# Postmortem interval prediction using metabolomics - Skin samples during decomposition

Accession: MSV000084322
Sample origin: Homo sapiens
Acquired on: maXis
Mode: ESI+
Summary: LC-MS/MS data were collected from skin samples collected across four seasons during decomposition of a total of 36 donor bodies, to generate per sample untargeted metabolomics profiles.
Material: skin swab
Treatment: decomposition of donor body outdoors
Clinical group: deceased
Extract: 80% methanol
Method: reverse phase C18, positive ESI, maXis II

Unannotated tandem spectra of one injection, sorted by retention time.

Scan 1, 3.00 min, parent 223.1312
Main peaks (above 10% of base peak): 223.132
Other peaks (below 10%): 109.101 / 113.059 / 123.121 / 139.029 / 177.050 / 177.119 / 177.974 / 179.027 / 205.144

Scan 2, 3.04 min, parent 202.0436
Main peaks (above 10% of base peak): 115.043 / 128.959 / 132.103 / 137.094 / 163.013 / 165.087 / 165.125 / 169.049 / 173.108 / 177.975 / 184.135

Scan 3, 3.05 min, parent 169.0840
Main peaks (above 10% of base peak): 101.021 / 126.966 / 134.015 / 141.066

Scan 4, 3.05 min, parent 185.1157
Main peaks (above 10% of base peak): 99.082 / 99.967 / 111.117 / 163.118 / 167.093 / 167.111 / 185.114
Other peaks (below 10%): 97.083 / 166.096 / 167.135

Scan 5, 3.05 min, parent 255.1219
Main peaks (above 10% of base peak): 100.085 / 105.071 / 109.030 / 113.132 / 125.087 / 143.108 / 147.116 / 149.094 / 163.070 / 167.143 / 169.102 / 187.030 / 191.069 / 195.096 / 195.121 / 201.122 / 203.144 / 217.199 / 219.100 / 219.203 / 221.064 / 229.040 / 236.105 / 236.133 / 236.953 / 237.100

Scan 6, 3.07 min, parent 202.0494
Main peaks (above 10% of base peak): 167.108 / 174.149 / 183.091 / 202.047

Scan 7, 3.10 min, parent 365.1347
Main peaks (above 10% of base peak): 365.137
Other peaks (below 10%): 86.097 / 103.025 / 139.095 / 140.119 / 164.073 / 167.983 / 169.041 / 175.150 / 181.094 / 183.090 / 195.056 / 195.083 / 197.077 / 207.052 / 233.059 / 235.081 / 245.061 / 245.839 / 246.114 / 249.033 / 263.073 / 275.076 / 279.186 / 285.076 / 303.204 / 309.208 / 313.283 / 317.171 / 335.173 / 339.054 / 339.223 / 345.126 / 345.217 / 357.219 / 363.154

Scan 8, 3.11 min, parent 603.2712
Main peaks (above 10% of base peak): 227.059 / 245.064 / 263.079 / 365.137 / 415.165 / 416.167
Other peaks (below 10%): 182.053 / 209.032 / 217.087 / 246.066 / 256.068 / 261.110 / 264.089 / 265.085 / 291.085 / 366.123 / 395.210 / 417.132 / 433.073 / 433.182 / 434.155

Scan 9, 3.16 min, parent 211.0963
Main peaks (above 10% of base peak): 98.984 / 105.034 / 106.033 / 143.998 / 149.032 / 149.058 / 151.062 / 152.044 / 174.124 / 192.063 / 193.080
Other peaks (below 10%): 193.114

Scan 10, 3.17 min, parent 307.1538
Main peaks (above 10% of base peak): 307.150
Other peaks (below 10%): 133.107 / 151.047 / 153.128 / 162.101 / 167.078 / 181.035 / 189.084 / 193.017 / 205.121 / 209.092 / 215.019 / 235.204 / 241.017 / 245.071 / 262.003 / 267.111 / 272.993 / 283.045 / 284.018 / 286.068 / 288.152 / 291.196 / 305.132 / 305.171 / 305.237

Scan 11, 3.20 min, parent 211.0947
Main peaks (above 10% of base peak): 105.034 / 149.063 / 171.117 / 175.109 / 194.120 / 211.091
Other peaks (below 10%): 84.088

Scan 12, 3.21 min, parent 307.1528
Main peaks (above 10% of base peak): 107.051 / 158.157 / 181.047 / 227.061 / 234.087 / 235.131 / 247.119 / 259.046 / 273.150 / 291.098 / 291.142 / 291.196 / 302.065 / 305.240 / 307.154
Other peaks (below 10%): 290.105 / 305.106

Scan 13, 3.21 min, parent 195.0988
Main peaks (above 10% of base peak): 135.120 / 167.100 / 172.969

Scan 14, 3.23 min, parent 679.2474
Main peaks (above 10% of base peak): 337.106 / 365.136 / 366.142
Other peaks (below 10%): 285.156 / 331.149 / 335.188 / 338.110 / 353.197 / 367.143 / 367.190 / 381.205

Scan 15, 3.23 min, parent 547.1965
Main peaks (above 10% of base peak): 233.076 / 337.102 / 338.105
Other peaks (below 10%): 338.066

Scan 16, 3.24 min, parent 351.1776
Main peaks (above 10% of base peak): 93.012 / 96.019 / 97.071 / 127.146 / 162.061 / 189.129 / 191.116 / 193.054 / 204.058 / 221.990 / 222.059 / 238.112 / 245.134 / 246.149 / 279.159 / 289.184 / 295.162 / 297.189 / 300.020 / 305.160 / 309.033 / 309.108 / 326.020 / 333.140 / 349.103 / 349.133 / 349.195 / 349.302

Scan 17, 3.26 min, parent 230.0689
Main peaks (above 10% of base peak): 105.034 / 149.061 / 150.064 / 160.990 / 179.001 / 197.013 / 212.098 / 215.022 / 230.069
Other peaks (below 10%): 106.038 / 145.015 / 163.031 / 181.038 / 198.020 / 207.054 / 211.097 / 213.102 / 214.982 / 216.028 / 225.051

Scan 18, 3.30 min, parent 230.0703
Main peaks (above 10% of base peak): 105.035 / 149.059 / 150.067 / 160.975 / 163.004 / 179.001 / 181.038 / 196.965 / 197.003 / 207.049 / 212.104 / 215.023 / 216.022 / 230.067
Other peaks (below 10%): 105.004 / 149.034 / 151.063 / 160.989 / 163.025 / 169.059 / 176.036 / 182.989 / 192.141 / 199.964 / 201.868 / 207.212 / 211.088 / 212.056 / 212.075 / 214.957

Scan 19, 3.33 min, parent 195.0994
Main peaks (above 10% of base peak): 85.064 / 105.031 / 105.073 / 116.982 / 195.098
Other peaks (below 10%): 77.918 / 173.977 / 178.098

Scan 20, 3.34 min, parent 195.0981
Main peaks (above 10% of base peak): 195.102
Other peaks (below 10%): 95.087 / 105.033 / 172.967 / 177.132

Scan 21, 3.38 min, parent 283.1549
Main peaks (above 10% of base peak): 93.065 / 95.087 / 125.096 / 135.123 / 139.115 / 143.102 / 163.157 / 167.148 / 171.106 / 176.043 / 178.995 / 179.993 / 185.155 / 191.057 / 191.181 / 195.164 / 205.120 / 205.197 / 210.041 / 214.109 / 215.014 / 223.086 / 223.129 / 237.070 / 247.139 / 247.211 / 247.246 / 253.088 / 263.097 / 264.218 / 265.118 / 265.137 / 265.262 / 266.242 / 275.077 / 281.166

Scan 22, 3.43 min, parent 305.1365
Main peaks (above 10% of base peak): 89.028 / 139.075 / 149.097 / 163.113 / 179.038 / 216.133 / 226.151 / 269.170 / 305.133
Other peaks (below 10%): 89.058 / 95.084 / 173.073 / 232.104 / 233.047 / 246.017 / 251.163 / 251.187 / 259.121 / 267.043 / 269.193 / 275.882 / 275.944 / 276.136 / 280.963 / 286.149 / 286.302 / 297.029 / 303.154

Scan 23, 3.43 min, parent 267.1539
Main peaks (above 10% of base peak): 96.854 / 109.102 / 178.094 / 179.138 / 191.114 / 192.080 / 219.106 / 231.193 / 233.121 / 233.222 / 249.104 / 249.153 / 255.089 / 263.091 / 265.133 / 265.241 / 267.156
Other peaks (below 10%): 201.045 / 226.911 / 227.036

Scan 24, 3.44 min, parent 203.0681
Main peaks (above 10% of base peak): 99.043 / 145.018 / 174.050 / 178.983 / 178.996 / 185.183 / 187.141

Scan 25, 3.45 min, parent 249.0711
Main peaks (above 10% of base peak): 95.087 / 105.035 / 129.048 / 150.992 / 177.095 / 207.109 / 214.988 / 215.101 / 249.074
Other peaks (below 10%): 189.096 / 191.082 / 199.077 / 202.959 / 247.134

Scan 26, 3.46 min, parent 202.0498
Main peaks (above 10% of base peak): 87.024 / 105.074 / 128.959 / 141.092 / 183.138 / 185.123 / 191.056 / 202.047
Other peaks (below 10%): 179.001

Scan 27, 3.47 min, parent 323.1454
Main peaks (above 10% of base peak): 323.144
Other peaks (below 10%): 113.060 / 150.045 / 165.042 / 172.941 / 177.095 / 180.152 / 183.097 / 193.161 / 201.132 / 203.954 / 215.011 / 245.110 / 247.199 / 247.242 / 249.081 / 262.106 / 265.094 / 265.251 / 278.182 / 279.140 / 279.205 / 281.020 / 283.265 / 305.198 / 306.194 / 306.222 / 307.097 / 307.137 / 307.990 / 321.182 / 321.250

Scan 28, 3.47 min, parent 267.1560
Main peaks (above 10% of base peak): 105.032 / 121.095 / 125.026 / 125.047 / 155.032 / 178.092 / 187.129 / 199.184 / 203.144 / 206.113 / 207.106 / 209.110 / 246.080 / 249.157 / 265.142 / 267.156
Other peaks (below 10%): 97.101 / 193.082 / 196.980 / 197.019 / 210.087 / 250.125 / 251.121 / 263.080 / 265.249

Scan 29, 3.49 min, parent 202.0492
Main peaks (above 10% of base peak): 157.116 / 178.942 / 178.999 / 185.096 / 202.051
Other peaks (below 10%): 105.031 / 140.107 / 160.998

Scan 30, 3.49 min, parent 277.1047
Main peaks (above 10% of base peak): 149.022 / 277.105
Other peaks (below 10%): 149.054 / 162.095 / 219.101 / 223.120 / 232.100 / 233.014 / 233.117 / 243.089 / 254.092 / 257.175 / 264.068

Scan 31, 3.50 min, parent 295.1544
Main peaks (above 10% of base peak): 95.088 / 115.078 / 147.121 / 149.035 / 153.096 / 160.088 / 167.090 / 178.079 / 195.090 / 195.124 / 217.160 / 219.013 / 231.175 / 233.118 / 237.214 / 248.125 / 248.993 / 259.175 / 293.130 / 293.173 / 293.219 / 295.153
Other peaks (below 10%): 149.057 / 223.245 / 245.059 / 275.124 / 277.189 / 277.220 / 277.793 / 279.221 / 285.077 / 289.078 / 293.089

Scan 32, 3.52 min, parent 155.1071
Main peaks (above 10% of base peak): 85.030 / 93.060 / 95.082 / 99.027 / 99.049 / 109.099 / 131.969 / 137.092 / 155.103

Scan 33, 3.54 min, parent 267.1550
Main peaks (above 10% of base peak): 97.102 / 125.063 / 139.084 / 158.972 / 169.108 / 171.093 / 173.130 / 207.101 / 209.038 / 245.061 / 249.102 / 250.157 / 251.199 / 267.158
Other peaks (below 10%): 124.957 / 165.035 / 165.066 / 169.044 / 171.168 / 187.072 / 203.124 / 204.958 / 227.053 / 243.082 / 249.138 / 250.106

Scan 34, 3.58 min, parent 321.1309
Main peaks (above 10% of base peak): 319.236 / 321.132
Other peaks (below 10%): 93.087 / 105.039 / 128.941 / 151.112 / 163.174 / 245.063 / 250.072 / 257.184 / 259.077 / 261.043 / 270.982 / 283.131 / 302.210 / 305.114 / 319.049 / 319.120 / 319.149 / 319.207

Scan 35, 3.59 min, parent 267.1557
Main peaks (above 10% of base peak): 135.075 / 259.073 / 267.154
Other peaks (below 10%): 133.090 / 151.146 / 176.072 / 177.031 / 180.137 / 186.938 / 209.122 / 213.104 / 215.143 / 231.056 / 234.071 / 235.082 / 250.120 / 261.061 / 265.113 / 265.157 / 265.215

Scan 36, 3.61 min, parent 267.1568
Main peaks (above 10% of base peak): 267.156
Other peaks (below 10%): 93.069 / 147.117 / 159.104 / 165.071 / 167.120 / 168.147 / 169.087 / 176.992 / 183.096 / 197.002 / 207.122 / 208.134 / 231.025 / 231.140 / 248.100 / 251.163 / 255.115 / 265.139

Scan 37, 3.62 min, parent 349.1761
Main peaks (above 10% of base peak): 105.071 / 121.100 / 141.091 / 145.069 / 187.105 / 203.074 / 209.132 / 221.039 / 225.041 / 227.246 / 236.128 / 239.167 / 245.126 / 246.056 / 249.153 / 272.015 / 274.105 / 283.124 / 293.211 / 294.216 / 303.165 / 305.164 / 308.671 / 313.164 / 314.177 / 315.148 / 315.203 / 323.256 / 333.213 / 347.141 / 347.232 / 347.274

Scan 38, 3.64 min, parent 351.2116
Main peaks (above 10% of base peak): 91.051 / 107.052 / 115.053 / 140.071 / 159.109 / 166.064 / 177.097 / 178.011 / 179.071 / 179.173 / 181.039 / 181.075 / 195.086 / 207.105 / 211.139 / 216.929 / 261.064 / 297.125 / 297.188 / 306.063 / 323.111 / 333.212 / 334.278 / 347.184 / 349.163 / 349.194 / 349.232
Other peaks (below 10%): 179.121 / 293.183 / 349.126

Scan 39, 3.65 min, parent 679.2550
Main peaks (above 10% of base peak): 337.103 / 365.136 / 366.139
Other peaks (below 10%): 181.103 / 235.146 / 335.191 / 338.109 / 365.040 / 365.191 / 366.188 / 418.097

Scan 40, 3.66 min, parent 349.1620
Main peaks (above 10% of base peak): 101.058 / 105.045 / 109.100 / 167.062 / 175.151 / 180.008 / 195.101 / 198.093 / 222.177 / 225.107 / 235.095 / 241.154 / 257.086 / 267.171 / 269.048 / 277.114 / 283.035 / 301.115 / 311.084 / 333.112 / 347.188 / 349.162
Other peaks (below 10%): 261.090 / 261.115 / 293.147 / 330.864 / 333.169 / 347.132 / 347.260
